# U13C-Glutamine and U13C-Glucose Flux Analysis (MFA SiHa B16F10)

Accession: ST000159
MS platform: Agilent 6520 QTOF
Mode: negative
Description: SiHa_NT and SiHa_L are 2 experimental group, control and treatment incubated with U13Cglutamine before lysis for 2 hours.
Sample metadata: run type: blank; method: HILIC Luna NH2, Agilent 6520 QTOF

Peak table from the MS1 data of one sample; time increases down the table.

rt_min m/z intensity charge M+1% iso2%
10.03 272.884 1.2e3 - - -
10.03 195.034 1.1e3 - - -
10.05 304.064 1.2e3 - - -
10.05 286.105 1.1e3 - - -
10.07 330.988 1.1e3 - - -
10.07 196.997 1.1e3 - - -
10.08 335.902 1.4e3 - - -
10.08 353.144 1.3e3 - - -
10.08 338.897 1.1e3 - - -
10.10 262.072 9.4e2 - - -
10.13 233.044 1.7e3 - - -
10.13 202.055 1.2e3 - - -
10.15 248.044 1.4e3 - - -
10.15 327.024 9.7e2 - - -
10.15 259.921 9.2e2 - - -
10.17 367.243 9.9e2 - - -
10.17 330.915 9.3e2 - - -
10.18 356.992 1.4e3 - - -
10.18 312.986 1.4e3 - - -
10.23 286.913 1.2e3 - - -
10.25 257.927 9.3e2 - - -
10.27 195.035 1.0e3 - - -
10.30 304.062 1.2e3 - - -
10.32 290.064 1.4e3 - - -
10.32 286.104 1.2e3 - - -
10.32 225.079 1.0e3 - - -
10.32 380.903 1.0e3 - - -
10.33 448.257 1.0e3 - - -
10.33 195.910 9.4e2 - - -
10.35 330.993 1.2e3 - - -
10.35 465.171 1.1e3 - - -
10.35 120.039 9.4e2 - - -
10.40 327.030 1.2e3 - - -
10.43 186.974 1.4e3 - - -
10.45 361.188 1.3e3 - - -
10.45 171.140 9.7e2 - - -
10.45 432.263 9.2e2 - - -
10.47 465.164 1.1e3 - - -
10.50 209.068 1.6e3 - - -
10.50 195.035 1.1e3 - - -
10.52 367.240 1.0e3 - - -
10.52 319.144 9.3e2 - - -
10.53 272.100 1.4e3 - - -
10.55 443.132 1.4e3 - - -
10.60 209.071 1.1e3 - - -
10.62 297.031 1.0e3 - - -
10.62 347.094 9.8e2 - - -
10.63 234.923 1.1e3 - - -
10.63 235.182 9.3e2 - - -
10.65 195.039 1.2e3 - - -
10.67 327.027 1.3e3 - - -
10.68 310.903 1.8e3 - - -
10.68 225.080 9.7e2 - - -
10.68 128.037 9.6e2 - - -
10.73 263.105 1.3e3 - - -
10.75 380.903 1.1e3 - - -
10.78 304.064 2.0e3 - - -
10.78 448.260 1.2e3 - - -
10.80 465.160 1.2e3 - - -
10.83 286.913 1.5e3 - - -
10.83 274.882 1.0e3 - - -
10.83 329.095 1.0e3 - - -
10.85 195.035 1.3e3 - - -
10.85 353.142 1.1e3 - - -
10.85 442.135 1.0e3 - - -
10.87 361.191 1.4e3 - - -
10.87 257.926 1.1e3 - - -
10.87 175.163 1.1e3 - - -
10.87 259.113 9.9e2 - - -
10.88 392.291 1.4e3 - - -
10.88 367.240 1.1e3 - - -
10.92 248.043 1.5e3 - - -
10.92 380.906 1.1e3 - - -
10.92 489.284 9.6e2 - - -
10.97 330.992 9.6e2 - - -
10.98 250.065 9.5e2 - - -
11.02 353.145 1.1e3 - - -
11.02 432.262 1.1e3 - - -
11.03 334.148 1.5e3 - - -
11.03 248.049 1.3e3 - - -
11.05 272.106 1.0e3 - - -
11.10 174.062 1.5e3 - - -
11.10 277.121 1.2e3 - - -
11.10 176.897 9.7e2 - - -
11.10 465.173 9.6e2 - - -
11.13 318.149 1.9e3 - - -
11.15 389.123 1.0e3 - - -
11.15 347.097 9.7e2 - - -
11.15 339.033 9.6e2 - - -
11.15 416.263 9.4e2 - - -
11.17 353.140 1.1e3 - - -
11.18 286.104 9.4e2 - - -
11.20 234.925 9.3e2 - - -
11.25 146.029 1.9e3 - - -
11.25 211.076 1.7e3 - - -
11.25 220.063 1.1e3 - - -
11.25 367.244 9.2e2 - - -
11.27 263.107 1.1e3 - - -
11.28 272.105 1.1e3 - - -
11.28 297.030 9.9e2 - - -
11.30 361.188 1.3e3 - - -
11.30 196.995 1.3e3 - - -
11.30 432.258 1.3e3 - - -
11.30 416.269 1.0e3 - - -
11.30 329.092 9.7e2 - - -
11.32 494.292 9.5e2 - - -
11.32 473.287 9.4e2 - - -
11.33 195.038 1.6e3 - - -
11.33 272.102 1.4e3 - - -
11.33 263.101 1.1e3 - - -
11.33 461.286 1.0e3 - - -
11.37 312.987 1.2e3 - - -
11.38 186.975 1.2e3 - - -
11.38 319.147 9.7e2 - - -
11.42 248.042 1.8e3 - - -
11.42 290.064 1.5e3 - - -
11.42 225.080 9.4e2 - - -
11.45 339.037 1.1e3 - - -
11.53 335.902 1.5e3 - - -
11.53 312.906 9.8e2 - - -
11.53 225.083 9.2e2 - - -
11.55 248.045 1.7e3 - - -
11.57 352.859 9.7e2 - - -
11.58 377.187 1.2e3 - - -
11.62 389.118 1.1e3 - - -
11.63 339.033 1.1e3 - - -
11.67 211.074 1.5e3 - - -
11.67 347.091 1.4e3 - - -
11.67 443.134 1.3e3 - - -
11.67 475.289 9.7e2 - - -
11.67 489.286 9.2e2 - - -
11.70 202.055 1.1e3 - - -
11.72 288.072 1.5e3 - - -
11.72 259.922 1.1e3 - - -
11.72 699.397 1.0e3 - - -
11.77 448.264 1.0e3 - - -
11.78 361.193 1.4e3 - - -
11.78 176.896 1.1e3 - - -
11.80 195.038 1.5e3 - - -
11.80 257.926 1.1e3 - - -
11.82 276.102 9.5e2 - - -
11.82 982.995 9.3e2 - - -
11.83 254.961 1.2e3 - - -
11.85 377.184 1.2e3 - - -
11.85 291.100 1.2e3 - - -
11.88 286.913 1.8e3 - - -
11.88 233.925 1.3e3 - - -
11.90 367.243 9.3e2 - - -
11.92 276.051 1.2e3 - - -
11.92 290.065 1.2e3 - - -
11.93 353.141 1.4e3 - - -
11.95 339.037 1.2e3 - - -
11.97 327.030 1.3e3 - - -
11.97 156.949 1.2e3 - - -
11.97 225.079 9.3e2 - - -
11.98 288.069 1.6e3 - - -
11.98 196.906 9.9e2 - - -
12.02 263.107 1.2e3 - - -
12.03 447.275 9.6e2 - - -
12.05 195.034 1.5e3 - - -
12.05 392.291 1.0e3 - - -
12.05 272.102 9.7e2 - - -
12.07 156.947 1.9e3 - - -
12.10 291.102 1.1e3 - - -
12.10 277.121 1.1e3 - - -
12.13 306.060 9.4e2 - - -
12.15 327.025 1.3e3 - - -
12.17 272.885 1.1e3 - - -
12.17 418.243 9.7e2 - - -
12.18 211.076 1.5e3 - - -
12.18 347.094 1.3e3 - - -
12.18 339.034 9.6e2 - - -
12.20 392.293 1.0e3 - - -
12.22 261.126 1.4e3 - - -
12.22 257.056 1.0e3 - - -
12.23 288.069 1.8e3 - - -
12.23 377.187 1.2e3 - - -
12.23 494.297 1.0e3 - - -
12.25 248.045 1.4e3 - - -
12.25 377.192 1.2e3 - - -
12.30 233.050 1.5e3 - - -
12.32 353.143 1.1e3 - - -
12.32 392.287 1.0e3 - - -
12.33 448.261 1.3e3 - - -
12.35 261.128 1.2e3 - - -
12.37 277.120 1.1e3 - - -
12.38 405.160 1.9e3 1 41 -
12.38 196.907 9.7e2 - - -
12.40 290.068 1.1e3 - - -
12.45 347.090 1.2e3 - - -
12.45 956.975 1.1e3 - - -
12.45 276.051 9.9e2 - - -
12.47 186.974 1.2e3 - - -
12.48 291.100 1.2e3 - - -
12.50 177.038 1.8e3 - - -
12.50 254.961 1.7e3 - - -
12.50 461.287 1.0e3 - - -
12.50 404.232 9.5e2 - - -
12.53 463.270 9.2e2 - - -
12.53 306.063 9.2e2 - - -
12.55 331.266 1.4e3 - - -
12.55 196.995 1.2e3 - - -
12.58 263.108 9.7e2 - - -
12.60 327.026 1.5e3 - - -
12.60 263.103 1.1e3 - - -
12.63 171.138 9.6e2 - - -
12.67 339.037 1.3e3 - - -
12.67 261.129 1.2e3 - - -
12.67 334.141 1.0e3 - - -
12.68 177.040 2.0e3 - - -
12.68 290.064 1.1e3 - - -
12.70 233.048 1.8e3 - - -
12.70 389.115 1.1e3 - - -
12.72 156.948 1.8e3 - - -
12.72 329.095 1.2e3 - - -
12.72 257.054 1.1e3 - - -
12.78 195.036 1.5e3 - - -
12.78 314.024 1.1e3 - - -
12.80 176.985 1.8e3 - - -
12.80 248.046 1.7e3 - - -
12.80 257.925 1.1e3 - - -
12.82 306.059 1.0e3 - - -
12.83 253.022 2.0e3 - - -
12.83 254.908 9.1e2 - - -
12.87 177.040 1.9e3 - - -
12.87 291.102 1.1e3 - - -
12.87 332.097 9.5e2 - - -
12.88 276.049 1.2e3 - - -
12.88 272.102 1.0e3 - - -
12.90 285.046 1.4e3 - - -
12.92 334.146 1.2e3 - - -
12.92 250.072 9.4e2 - - -
12.93 304.166 9.5e2 - - -
12.97 209.069 1.1e3 - - -
12.98 404.231 9.3e2 - - -
13.00 288.069 1.6e3 - - -
13.00 233.925 1.5e3 - - -
13.00 475.297 1.0e3 - - -
13.00 196.905 1.0e3 - - -
13.00 519.323 9.1e2 - - -
13.02 272.884 9.2e2 - - -
13.03 389.119 1.2e3 - - -
13.03 461.287 1.1e3 - - -
13.03 277.123 1.0e3 - - -
13.07 494.297 1.2e3 - - -
13.08 327.027 1.3e3 - - -
13.08 339.036 1.2e3 - - -
13.10 335.902 1.5e3 - - -
13.10 250.070 9.2e2 - - -
13.12 353.141 1.1e3 - - -
13.13 880.022 1.1e3 - - -
13.13 143.109 1.0e3 - - -
13.15 261.057 1.5e3 - - -
13.15 334.142 1.3e3 - - -
13.15 331.267 1.3e3 - - -
13.17 209.935 1.0e3 - - -
13.18 353.145 1.1e3 - - -
13.18 291.104 9.6e2 - - -
13.20 347.092 9.8e2 - - -
13.20 329.097 9.5e2 - - -
13.22 248.045 1.2e3 - - -
13.22 214.915 9.8e2 - - -
13.23 405.159 1.7e3 - - -
13.23 339.031 1.1e3 - - -
13.25 448.267 1.2e3 - - -
13.25 291.101 1.1e3 - - -
13.25 331.269 1.1e3 - - -
13.25 380.906 1.1e3 - - -
13.27 289.066 1.6e3 - - -
13.27 404.235 1.1e3 - - -
13.27 489.291 1.1e3 - - -
13.27 250.983 1.1e3 - - -
13.27 494.296 1.1e3 - - -
13.30 463.269 9.4e2 - - -
13.32 361.191 1.4e3 - - -
13.32 327.022 1.1e3 - - -
13.33 195.033 1.9e3 - - -
13.33 274.054 1.9e3 - - -
13.33 327.027 1.3e3 - - -
13.33 176.930 1.0e3 - - -
13.37 391.286 1.9e3 - - -
13.37 312.987 1.1e3 - - -
13.40 475.298 1.3e3 - - -
13.40 519.320 9.3e2 - - -
13.42 475.302 9.9e2 - - -
13.42 329.094 9.5e2 - - -
13.43 314.026 2.0e3 2 40 -
13.43 255.236 1.7e3 - - -
13.43 254.962 1.4e3 - - -
13.43 334.146 1.3e3 - - -
13.47 288.069 1.3e3 - - -
13.47 491.298 9.4e2 - - -
13.48 264.007 9.6e2 - - -
13.48 98.954 9.4e2 - - -
13.50 176.982 1.3e3 - - -
13.50 274.882 1.0e3 - - -
13.50 250.072 9.4e2 - - -
13.53 289.060 1.7e3 - - -
13.55 196.909 1.4e3 - - -
13.55 272.103 9.7e2 - - -
13.55 198.957 9.6e2 - - -
13.57 209.069 9.9e2 - - -
13.57 195.912 9.1e2 - - -
13.58 196.905 1.5e3 - - -
13.58 157.125 1.2e3 - - -
13.58 331.265 1.1e3 - - -
13.58 263.104 1.0e3 - - -
13.62 377.190 9.8e2 - - -
13.63 261.126 1.3e3 - - -
13.63 519.328 9.7e2 - - -
13.67 196.996 1.3e3 - - -
13.67 447.278 1.2e3 - - -
13.68 391.285 1.9e3 - - -
13.70 314.024 1.3e3 2 49 -
13.70 405.222 9.5e2 - - -
13.72 177.040 1.8e3 - - -
13.72 255.233 1.7e3 - - -
13.72 983.009 9.8e2 - - -
13.73 264.007 1.1e3 - - -
13.75 880.022 1.2e3 - - -
13.75 699.390 1.1e3 - - -
13.78 255.235 1.7e3 - - -
13.78 176.982 1.2e3 - - -
13.80 430.248 9.2e2 - - -
13.83 233.051 1.5e3 - - -
13.87 235.112 1.1e3 - - -
13.88 176.898 1.1e3 - - -
13.88 209.936 1.0e3 - - -
13.90 233.048 1.8e3 - - -
13.90 264.009 1.4e3 - - -
13.90 304.065 1.3e3 - - -
13.90 327.022 1.1e3 - - -
13.90 176.927 9.8e2 - - -
13.92 285.048 1.7e3 - - -
13.92 289.066 1.5e3 - - -
13.92 260.922 9.3e2 - - -
13.93 208.070 1.9e3 - - -
13.93 289.060 1.5e3 - - -
13.93 327.027 9.9e2 - - -
13.95 459.302 9.5e2 - - -
13.95 352.858 9.5e2 - - -
13.97 195.907 1.3e3 - - -
13.97 274.055 1.0e3 - - -
13.97 476.298 1.0e3 - - -
14.00 277.122 1.4e3 - - -
14.02 489.294 1.3e3 - - -
14.02 433.286 1.2e3 - - -
14.02 377.193 9.3e2 - - -
14.03 176.983 1.1e3 - - -
14.03 287.911 1.0e3 - - -
14.05 285.052 1.9e3 - - -
14.05 705.993 1.4e3 - - -
14.05 312.904 1.2e3 - - -
14.05 463.273 1.2e3 - - -
14.07 196.908 1.3e3 - - -
14.08 196.997 1.1e3 - - -
14.08 434.969 9.3e2 - - -
14.12 177.039 1.9e3 - - -
14.12 291.102 1.1e3 - - -
14.13 314.026 1.4e3 - - -
14.13 391.279 1.2e3 - - -
14.15 141.017 1.1e3 - - -
14.15 331.266 1.1e3 - - -
14.15 491.302 9.3e2 - - -
14.17 338.901 1.9e3 1 25 -
14.18 146.036 1.2e3 - - -
14.20 176.898 1.1e3 - - -
14.22 195.909 1.4e3 - - -
14.22 405.156 1.3e3 - - -
14.22 263.107 1.3e3 - - -
14.23 176.895 1.1e3 - - -
14.23 491.295 9.4e2 - - -
14.25 440.875 1.4e3 - - -
14.25 364.891 1.3e3 - - -
14.25 217.102 9.7e2 - - -
14.27 433.289 1.1e3 - - -
14.27 535.321 9.6e2 - - -
14.30 196.907 1.2e3 - - -
14.35 999.920 1.5e3 - - -
14.38 473.291 1.7e3 1 51 -
14.38 370.869 1.2e3 - - -
14.38 320.162 1.1e3 - - -
14.40 489.297 1.1e3 - - -
14.43 364.891 1.1e3 - - -
14.47 361.192 1.9e3 - - -
14.50 440.873 1.8e3 - - -
14.50 377.190 1.0e3 - - -
14.52 433.282 1.4e3 - - -
14.52 235.114 1.2e3 - - -
14.53 249.036 1.5e3 - - -
14.53 500.838 1.0e3 - - -
14.53 491.298 1.0e3 - - -
14.55 643.365 1.0e3 - - -
14.57 623.376 9.9e2 - - -
14.58 196.906 1.5e3 - - -
14.58 261.129 1.4e3 - - -
14.58 517.850 9.6e2 - - -
14.60 235.111 1.1e3 - - -
14.60 277.122 1.0e3 - - -
14.60 536.808 1.0e3 - - -
